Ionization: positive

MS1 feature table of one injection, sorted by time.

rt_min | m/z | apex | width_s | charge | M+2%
12.21 | 532.391 | 2.8e1 | 3 | - | -
12.22 | 145.952 | 1.4e1 | 2 | - | -
12.23 | 128.952 | 1.4e1 | 4 | - | -
12.24 | 370.302 | 3.8e1 | 4 | - | -
12.24 | 361.249 | 3.5e1 | 3 | - | -
12.24 | 384.319 | 2.7e1 | 4 | - | -
12.24 | 356.289 | 1.9e1 | 3 | - | -
12.24 | 130.968 | 1.5e1 | 9 | - | -
12.24 | 405.266 | 1.5e1 | 4 | - | -
12.25 | 449.299 | 2.3e1 | 2 | - | -
12.26 | 112.517 | 1.9e1 | 2 | - | -
12.26 | 165.992 | 1.8e1 | 13 | - | -
12.30 | 154.996 | 1.5e1 | 4 | - | -
12.31 | 241.886 | 1.3e1 | 4 | - | -
12.32 | 223.999 | 1.5e1 | 8 | - | -
12.33 | 184.990 | 4.2e1 | 12 | - | -
12.33 | 140.959 | 1.3e1 | 4 | - | -
12.34 | 141.001 | 2.4e1 | 10 | - | -
12.35 | 158.968 | 5.1e1 | 8 | - | -
12.37 | 128.956 | 2.4e1 | 11 | - | -
12.38 | 335.267 | 3.1e1 | 12 | - | -
12.39 | 186.974 | 3.3e1 | 4 | - | -
12.39 | 321.200 | 1.5e1 | 5 | - | -
12.41 | 243.892 | 1.6e1 | 6 | - | -
12.41 | 141.990 | 2.2e1 | 7 | - | -
12.43 | 241.894 | 2.0e1 | 2 | - | -
12.44 | 182.965 | 2.3e1 | 4 | - | -
12.44 | 158.009 | 1.9e1 | 10 | - | -
12.44 | 128.950 | 1.5e1 | 6 | - | -
12.46 | 130.970 | 1.4e1 | 7 | - | -
12.48 | 143.965 | 3.9e1 | 21 | - | -
12.48 | 112.519 | 2.9e1 | 6 | - | -
12.48 | 481.321 | 2.8e1 | 5 | - | -
12.49 | 556.438 | 1.6e1 | 4 | - | -
12.50 | 241.886 | 1.8e1 | 3 | - | -
12.52 | 158.968 | 4.9e1 | 15 | - | -
12.52 | 141.985 | 3.8e1 | 4 | - | -
12.52 | 263.240 | 1.4e1 | 6 | - | -
12.52 | 142.995 | 1.2e1 | 10 | - | -
12.52 | 223.992 | 1.8e1 | 6 | - | -
